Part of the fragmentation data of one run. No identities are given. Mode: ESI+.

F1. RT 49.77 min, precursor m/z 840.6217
(184.0234,546) (255.1723,60) (319.9644,66) (341.2681,65)
(374.7471,49) (437.4480,82) (475.4869,46) (500.4669,47)
(503.2224,46) (526.5143,57) (545.3666,66) (556.2686,51)
(612.2819,75) (632.7311,100) (633.7637,96) (652.2861,49)
(653.6332,113) (654.6821,218) (655.6801,776) (657.5333,151)
(687.4000,60) (698.6135,75) (710.4822,49) (726.6108,118)
(729.4294,107) (742.5935,94) (758.2457,56) (779.8104,77)
(780.6257,73) (781.6415,901) (791.4415,88) (794.8551,62)
(822.6615,388) (823.8922,112) (833.2041,56) (840.6287,1000)

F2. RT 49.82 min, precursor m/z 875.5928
(339.1974,46) (353.0410,198) (488.1809,76) (561.4982,46)
(588.7931,71) (589.7781,59) (591.2461,74) (593.3091,117)
(613.7711,116) (614.8553,91) (615.7004,453) (653.3859,62)
(663.5192,42) (665.6331,77) (669.1094,48) (676.7394,72)
(689.7208,105) (690.6178,1000) (691.4741,69) (721.3713,42)
(724.3889,43) (729.7139,181) (774.6766,106) (777.6425,142)
(779.5264,59) (787.7000,132) (788.5278,358) (812.5298,43)
(815.6838,100) (817.4291,75) (818.9310,65) (827.8608,46)
(846.4285,53) (853.7997,58) (855.0845,60) (857.6801,230)

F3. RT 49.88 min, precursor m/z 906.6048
(294.1754,134) (328.1685,122) (339.2108,119) (341.2820,144)
(353.2983,133) (398.2368,183) (481.2681,143) (502.2496,155)
(503.2166,170) (518.4064,175) (561.5322,197) (584.2817,137)
(596.4541,128) (618.5012,155) (633.0439,140) (641.6417,193)
(646.6227,114) (647.4504,166) (651.6193,177) (706.7938,133)
(714.4366,147) (728.4850,110) (732.7488,110) (738.8076,136)
(778.5677,253) (782.4170,260) (792.8751,175) (795.8868,177)
(819.4681,141) (846.6467,419) (847.7767,1000) (862.0551,158)
(865.0664,207) (888.7242,789) (889.8512,654) (891.7837,179)

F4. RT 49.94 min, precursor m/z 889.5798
(282.9633,858) (284.2006,195) (285.0591,265) (326.8767,64)
(386.2361,57) (415.2043,86) (483.1737,57) (505.3948,158)
(589.6047,78) (605.7434,152) (606.8570,167) (607.5876,471)
(627.6037,86) (628.6373,150) (629.6802,1000) (632.3724,72)
(633.3074,56) (660.5259,79) (706.6548,136) (755.4597,61)
(763.7876,77) (769.9775,68) (784.4976,88) (788.3827,57)
(789.6202,59) (791.6646,190) (795.7174,65) (798.9689,70)
(829.6333,62) (830.9384,111) (853.4288,105) (857.7458,100)
(858.5975,79) (861.1294,54) (871.4796,602) (875.1345,55)

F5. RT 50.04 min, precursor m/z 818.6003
(184.0336,1000) (223.9525,41) (247.1729,58) (258.1828,351)
(505.5592,93) (518.5595,111) (520.2877,209) (522.4694,127)
(524.3158,159) (538.1796,191) (635.6539,340) (657.4116,81)
(688.4755,217) (717.6398,198) (729.4983,82) (759.4296,79)
(769.3302,327) (774.5610,112) (775.2775,184) (787.0519,167)
(791.4543,66) (801.3867,253)

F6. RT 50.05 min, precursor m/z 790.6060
(184.0745,1000) (185.1539,34) (221.1654,73) (257.0672,28)
(262.1530,39) (263.1938,79) (264.2800,54) (366.6940,47)
(406.1595,26) (414.1663,214) (466.1893,24) (480.3293,46)
(506.6854,163) (524.5653,66) (552.4237,83) (604.8719,56)
(605.5933,194) (610.5781,252) (629.1082,139) (649.5354,87)
(692.6228,882) (706.3616,70) (719.4113,29) (730.9353,156)
(731.5588,182) (734.5652,131) (736.2689,23) (764.3738,126)
(772.7047,183) (775.7014,26) (781.4581,118)

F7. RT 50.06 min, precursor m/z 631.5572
(205.1950,19) (206.1462,14) (272.2350,65) (273.3174,40)
(290.2253,12) (328.3122,10) (340.2775,13) (341.3368,482)
(342.3122,1000) (343.3161,620) (346.3506,24) (347.3842,17)
(389.4566,17) (396.4123,16) (397.4299,11) (557.6700,10)
(613.5503,18)

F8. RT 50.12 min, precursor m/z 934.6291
(287.0126,926) (288.1681,342) (308.1135,169) (334.0502,283)
(336.1035,188) (339.1776,195) (385.2761,190) (505.6715,270)
(513.2869,164) (532.3824,168) (534.5747,231) (575.5679,202)
(578.7467,275) (615.2484,158) (629.6370,518) (630.5432,360)
(675.4685,180) (691.7098,162) (727.5449,142) (737.6167,142)
(749.5759,336) (757.5129,146) (808.3409,146) (840.7632,259)
(858.6208,240) (871.9291,192) (873.4969,418) (874.6416,235)
(876.7784,559) (878.4927,464) (891.4877,169) (899.5989,247)
(916.1002,1000) (916.7163,551) (925.6125,169) (926.4543,204)

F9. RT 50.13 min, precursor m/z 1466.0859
(706.5725,37) (732.5640,798) (733.5389,1000) (734.6755,411)
(746.5880,86) (747.6432,160) (748.7283,63) (760.6714,45)
(915.6987,37) (916.6361,53) (917.7805,17) (1406.0509,36)
(1407.4565,13)

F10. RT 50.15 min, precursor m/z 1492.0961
(99.1267,45) (107.8907,40) (184.0730,1000) (244.0985,37)
(499.4138,44) (504.8802,43) (554.7637,40) (557.3166,43)
(637.7509,47) (705.0856,42) (936.0167,46) (988.7508,40)
(995.2050,38) (1243.3311,45) (1245.6322,45) (1262.5402,51)
(1263.1510,106) (1268.7428,77) (1297.3975,126)

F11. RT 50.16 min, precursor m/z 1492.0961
(692.2108,21) (707.3503,89) (708.7297,123) (710.4991,21)
(711.6426,40) (720.7311,83) (721.6119,28) (732.5488,686)
(733.7256,44) (734.6851,77) (746.6310,57) (754.6199,27)
(757.6121,39) (758.7247,52) (759.5896,126) (760.6871,1000)
(774.7719,110) (783.7264,59) (784.6256,67) (785.8485,44)
(786.6608,142) (796.8148,43) (915.5442,34) (916.9310,22)
(917.7601,64) (941.8934,34) (943.7426,44) (944.5985,21)
(971.8857,50) (1126.5726,78) (1227.9645,25) (1256.8324,35)
(1421.7346,50) (1459.8936,24) (1474.2532,60) (1475.2247,39)

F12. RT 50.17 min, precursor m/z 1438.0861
(703.7048,11) (706.5198,884) (707.4991,31) (720.5499,145)
(732.5406,1000) (733.5177,36) (734.4736,11) (746.5686,127)
(791.6741,12) (817.7419,17) (889.7197,42) (915.6323,89)
(916.6958,17) (1379.0598,51)

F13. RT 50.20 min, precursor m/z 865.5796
(179.1494,332) (305.0546,238) (436.2054,238) (553.3976,93)
(618.8636,102) (648.5276,1000) (848.7024,580)

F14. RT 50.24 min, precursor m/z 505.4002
(107.9397,120) (238.1661,143) (266.3265,1000) (282.1701,110)
(307.1012,237) (341.1783,210) (409.3083,135) (445.3377,383)
(449.4443,322) (450.0581,243) (487.2930,250)

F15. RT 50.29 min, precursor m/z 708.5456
(124.9997,24) (184.0729,1000) (185.0766,257) (186.0774,115)

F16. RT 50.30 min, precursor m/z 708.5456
(184.0126,1000) (184.9887,304) (185.9996,149) (451.1046,13)
(497.5632,11) (678.1705,15) (691.4714,17)

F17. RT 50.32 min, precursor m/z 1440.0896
(706.5502,741) (707.5695,929) (708.5583,361) (720.5863,114)
(721.5509,142) (722.5816,47) (732.5859,728) (733.5646,1000)
(734.5587,480) (735.6788,26) (746.6076,115) (747.6345,185)
(748.5840,26) (818.5865,20) (889.7559,46) (890.6652,51)
(891.6904,27) (915.6539,46) (916.6254,85) (917.6940,51)
(918.8567,12) (1380.0616,50) (1381.0685,68)

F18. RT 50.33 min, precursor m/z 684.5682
(95.0857,15) (252.2684,120) (253.2719,123) (254.2751,42)
(256.2629,22) (257.2670,20) (264.2684,879) (265.2718,1000)
(266.2752,355) (267.2874,10) (282.2790,93) (283.2825,114)
(284.2856,45) (341.0175,11) (359.0282,11) (492.5055,13)
(504.5059,24) (505.5170,17) (506.5195,51) (521.5109,11)
(522.5139,24)

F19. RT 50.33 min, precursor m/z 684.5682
(247.1989,13) (256.2207,17) (257.1236,18) (264.2264,303)
(265.2013,430) (266.3187,135) (283.2300,23) (429.1317,14)
(445.3649,34) (491.8156,10) (502.5010,203) (503.5045,365)
(504.5535,1000) (505.5882,66) (520.5234,48) (521.5342,124)
(522.5886,253) (630.2907,11) (666.2913,16) (667.8149,15)

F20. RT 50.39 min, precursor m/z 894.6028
(197.1956,154) (305.8469,149) (319.1422,225) (419.3962,167)
(453.1522,169) (470.2991,127) (473.5330,1000) (493.5807,267)
(523.1711,179) (536.1586,185) (653.6163,249) (656.7545,366)
(657.6756,370) (676.4224,209) (712.2335,528) (732.6239,278)
(748.5376,221) (754.4052,187) (770.4395,285) (778.4690,246)
(804.8646,105) (833.6345,266) (834.6433,119) (835.4867,149)
(838.3596,203) (864.9545,351) (870.1410,145) (875.5042,209)
(876.6527,598) (877.8572,412)

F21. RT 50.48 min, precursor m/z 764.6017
(165.9530,32) (183.9982,1000) (184.8039,21) (428.4992,20)
(476.2987,10) (478.4272,14) (480.2674,46) (501.5951,13)
(524.3643,160) (566.5048,12) (581.4245,14) (584.5153,21)
(623.5485,83) (627.4516,10) (666.5411,424) (688.3767,11)
(696.5970,12) (705.6433,71) (746.5668,51) (747.3691,21)

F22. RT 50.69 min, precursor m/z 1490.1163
(732.6074,1000) (733.6455,53) (746.7041,134) (756.6427,55)
(757.6702,78) (758.6185,1000) (759.3053,31) (772.6591,146)
(782.7504,15) (783.6867,20) (784.6498,20) (817.8785,16)
(915.6926,58) (941.7426,52) (1430.4388,14) (1431.1875,66)

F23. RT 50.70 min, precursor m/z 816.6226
(183.9858,1000) (186.0974,46) (307.2310,66) (362.3073,20)
(402.2372,34) (464.3065,28) (476.4516,45) (478.5149,47)
(508.2887,72) (534.1146,57) (536.5450,215) (543.5531,117)
(556.5798,89) (633.4761,140) (713.2849,38) (718.6130,570)
(719.6359,125) (734.4708,54) (756.4840,171) (757.5553,820)
(798.6089,77)

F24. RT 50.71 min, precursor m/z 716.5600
(183.9907,1000) (184.8313,25) (375.1440,15) (433.5234,18)
(656.6416,15) (657.6873,17) (672.1658,14) (683.3049,14)
(707.7339,18) (712.1707,10)

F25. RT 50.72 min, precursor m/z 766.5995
(184.0648,1000) (184.9099,12) (280.1920,27) (450.3098,20)
(479.5463,76) (482.1224,30) (501.2033,27) (504.5096,17)
(517.4157,46) (526.3785,25) (528.3397,50) (583.5467,184)
(584.4944,98) (642.6073,32) (668.4862,317) (695.5586,45)
(706.3398,14) (707.5739,377) (708.4642,43) (712.7415,58)
(720.4136,35) (748.7433,75)

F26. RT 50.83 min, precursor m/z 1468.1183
(707.6347,11) (708.7371,14) (722.9746,10) (732.6078,502)
(733.6230,858) (734.6271,1000) (735.6156,551) (736.6740,320)
(737.6309,11) (746.6673,92) (747.6404,118) (748.6788,151)
(749.7034,74) (750.7004,42) (759.8318,24) (760.7605,24)
(761.7623,32) (762.6858,14) (819.8199,22) (857.7739,17)
(915.6754,35) (916.5935,40) (917.6361,67) (918.7955,45)
(919.7767,22) (944.8495,10) (945.6924,10) (1102.2811,16)
(1103.0923,18) (1116.5259,13) (1129.8383,11) (1207.6919,22)
(1214.8297,20) (1408.1849,40) (1409.1832,73)

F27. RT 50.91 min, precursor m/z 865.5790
(330.0110,166) (348.2796,769) (504.5164,493) (623.3304,480)
(625.2609,552) (682.6135,331) (791.5222,251) (805.6754,323)
(809.5875,549) (821.7661,488) (847.8741,1000) (850.0052,174)
(859.1180,313)

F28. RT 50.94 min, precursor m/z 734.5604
(184.0290,1000) (185.0147,343) (185.9908,139) (482.5067,43)
(716.6106,14)

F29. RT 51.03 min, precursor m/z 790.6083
(184.0278,1000) (337.3015,15) (446.3616,11) (449.4474,16)
(476.5757,23) (482.4433,19) (524.3254,137) (603.8788,29)
(605.5894,420) (618.7811,25) (649.6603,385) (667.3053,11)
(692.6047,406) (703.9541,15) (730.7723,54) (731.7244,68)
(733.1080,29) (772.6915,23) (773.5151,16)

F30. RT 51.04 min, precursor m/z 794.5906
(184.0059,435) (185.0125,24) (237.9504,35) (284.0697,21)
(327.9998,29) (351.1296,133) (463.5321,33) (464.5081,17)
(473.8723,30) (516.2722,57) (540.2206,32) (550.4690,28)
(557.4618,20) (566.3331,50) (597.5858,39) (600.3141,12)
(610.5459,25) (611.4960,1000) (612.5779,62) (635.4248,24)
(636.4836,73) (653.6250,55) (664.6510,28) (669.1844,16)
(686.1267,13) (696.5497,16) (734.8124,46) (735.5083,611)
(736.4445,34) (737.7607,36) (738.6106,13) (748.7439,71)
(749.3894,36) (752.6753,20) (776.6133,92) (777.7362,28)

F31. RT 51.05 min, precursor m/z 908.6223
(281.1430,168) (325.1347,136) (330.0485,78) (343.0526,68)
(478.4394,287) (498.5165,151) (526.3785,202) (561.6959,265)
(590.5500,296) (605.2511,117) (609.8683,162) (627.2863,74)
(629.9647,261) (649.6836,277) (651.6125,98) (656.5382,350)
(687.7158,99) (707.5735,89) (723.5593,194) (725.9845,82)
(754.0123,146) (768.4152,198) (786.7247,367) (791.2272,82)
(823.6625,331) (824.6639,55) (835.0453,329) (848.7397,1000)
(850.1155,170) (858.5955,46) (873.9180,329) (881.5811,168)
(886.0389,237) (890.5150,504) (891.8287,84) (892.5614,185)

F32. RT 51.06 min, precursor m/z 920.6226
(256.9976,93) (287.0327,252) (321.0998,208) (338.3941,141)
(346.1703,101) (486.3204,298) (503.8132,86) (542.4401,401)
(575.8156,124) (664.2605,171) (692.6217,181) (705.7386,207)
(709.6692,232) (737.9399,161) (738.5676,360) (766.6589,285)
(780.7966,931) (804.6848,376) (806.6763,68) (820.5934,271)
(833.3975,356) (859.8552,167) (860.6294,419) (862.8120,194)
(903.1615,323) (903.8199,341) (909.5612,1000)

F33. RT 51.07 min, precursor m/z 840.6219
(183.9035,93) (186.9819,107) (283.0809,140) (296.1041,136)
(341.3033,65) (367.1463,82) (406.4146,62) (418.0926,66)
(420.3730,158) (464.6557,120) (476.3549,84) (501.3703,84)
(504.6550,497) (524.3960,57) (585.4307,160) (586.3527,173)
(653.5156,78) (655.6390,851) (657.3464,320) (667.5245,278)
(668.6078,763) (669.4657,168) (696.7103,92) (699.5588,455)
(704.5797,68) (740.9772,106) (742.5875,568) (753.4915,271)
(755.4963,481) (758.0377,205) (780.8125,353) (781.6188,479)
(822.6415,1000) (823.5681,97) (824.3734,89) (826.7306,110)

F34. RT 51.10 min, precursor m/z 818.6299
(184.0809,978) (185.0058,118) (186.0997,51) (235.0050,62)
(341.4006,71) (405.3051,67) (454.4276,76) (478.5002,62)
(509.4110,70) (518.5156,51) (522.3412,87) (531.5559,66)
(598.3640,61) (606.7599,100) (630.6650,89) (631.5439,169)
(633.5703,764) (634.4861,123) (635.4744,182) (636.6730,56)
(659.6313,60) (677.5675,71) (688.2456,118) (725.6973,64)
(731.6368,79) (754.5148,70) (758.5825,117) (759.5067,1000)
(760.5684,335) (761.3800,124) (762.5140,84) (772.8004,87)
(780.7260,51) (785.5376,62) (800.7640,458) (801.7245,135)

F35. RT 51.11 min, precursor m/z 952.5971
(331.2520,100) (341.3407,92) (351.1564,99) (356.2314,291)
(384.4370,266) (385.2455,100) (396.2083,104) (605.4397,185)
(610.7415,357) (624.9390,125) (628.9025,109) (662.3381,82)
(663.6897,105) (692.6451,903) (693.6035,490) (698.5968,114)
(704.4481,341) (711.5098,136) (747.2520,194) (758.7327,1000)
(766.6176,125) (767.8615,163) (799.4670,108) (809.0707,87)
(817.5073,78) (858.8850,86) (864.8662,142) (867.0371,140)
(879.3864,154) (889.1102,166) (893.7964,87) (906.9601,186)
(909.4971,158) (934.7671,467) (935.5966,297) (944.7104,93)

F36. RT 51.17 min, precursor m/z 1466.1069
(705.6686,11) (706.6058,79) (707.6083,88) (708.6672,23)
(721.5669,15) (732.6483,842) (733.6072,1000) (734.5922,304)
(746.6427,138) (747.6216,164) (748.6685,40) (758.5942,70)
(759.6272,104) (760.6015,29) (773.6312,12) (818.7891,15)
(915.6475,39) (916.6947,64) (917.7184,21) (942.7747,21)
(943.6981,15) (1406.1117,42) (1407.0233,29)

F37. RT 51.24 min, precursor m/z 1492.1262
(732.6288,818) (733.6183,902) (734.5874,191) (746.6254,124)
(747.6084,144) (748.6842,35) (758.6161,799) (759.6019,1000)
(760.5759,242) (772.6256,108) (773.6460,147) (774.7527,31)
(817.7394,10) (818.6733,14) (844.6761,19) (915.7169,35)
(916.7494,65) (917.6898,18) (941.6985,53) (942.6975,67)
(1432.1428,63) (1433.1124,49)

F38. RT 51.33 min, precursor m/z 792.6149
(184.0034,1000) (366.2632,15) (403.4019,10) (480.5485,23)
(510.4662,37) (521.4128,13) (525.3718,17) (526.4081,29)
(528.4174,21) (552.4240,24) (556.4523,11) (605.5720,11)
(609.5907,69) (630.7593,10) (650.5479,45) (651.6032,259)
(694.7062,69) (733.5306,142) (762.5587,19) (774.6362,39)

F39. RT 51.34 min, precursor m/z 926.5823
(255.2352,73) (283.0407,298) (358.3365,91) (411.3676,65)
(514.2520,71) (536.3462,104) (558.3684,51) (602.4344,79)
(605.5906,111) (637.7457,105) (641.4547,70) (643.1064,91)
(644.6237,316) (666.6271,1000) (673.9244,72) (684.6075,107)
(686.4807,46) (730.5665,75) (732.6813,256) (735.3447,68)
(753.2828,75) (770.6735,47) (780.6328,182) (783.8646,77)
(799.5288,60) (803.4445,70) (806.9783,55) (839.7952,61)
(862.3583,55) (867.3918,138) (868.5840,305) (879.6259,101)
(889.7034,96) (908.7582,171) (909.7184,72) (921.1982,52)

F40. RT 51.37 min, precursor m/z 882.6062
(184.1523,214) (187.1764,156) (308.1631,94) (406.3522,139)
(407.3989,135) (438.3877,296) (464.4321,201) (485.4698,240)
(502.3384,277) (504.3501,189) (587.2609,259) (626.3448,247)
(628.1343,300) (642.3165,432) (674.7056,222) (795.8594,163)
(822.8894,1000) (823.5692,133) (838.4073,145) (858.7786,480)
(864.9240,165) (865.5560,88) (874.3396,302)

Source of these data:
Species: Homo sapiens
Acquired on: LTQ Orbitrap Velos
Study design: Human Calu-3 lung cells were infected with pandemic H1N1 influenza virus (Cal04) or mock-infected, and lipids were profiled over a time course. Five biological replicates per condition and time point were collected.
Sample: extract: MPLEx chloroform/methanol, organic phase (lipids); material: cultured lung cells, lipid extract; method: lipidomics LC-MS/MS, positive mode, C18 column, LTQ Orbitrap Velos; strain: Calu-3; treatment: mock infection; time: 0 h
Dataset: Human Calu-3 cell lipidome response to H1N1
Tags: omics, lipidomics, H7N9
Accession: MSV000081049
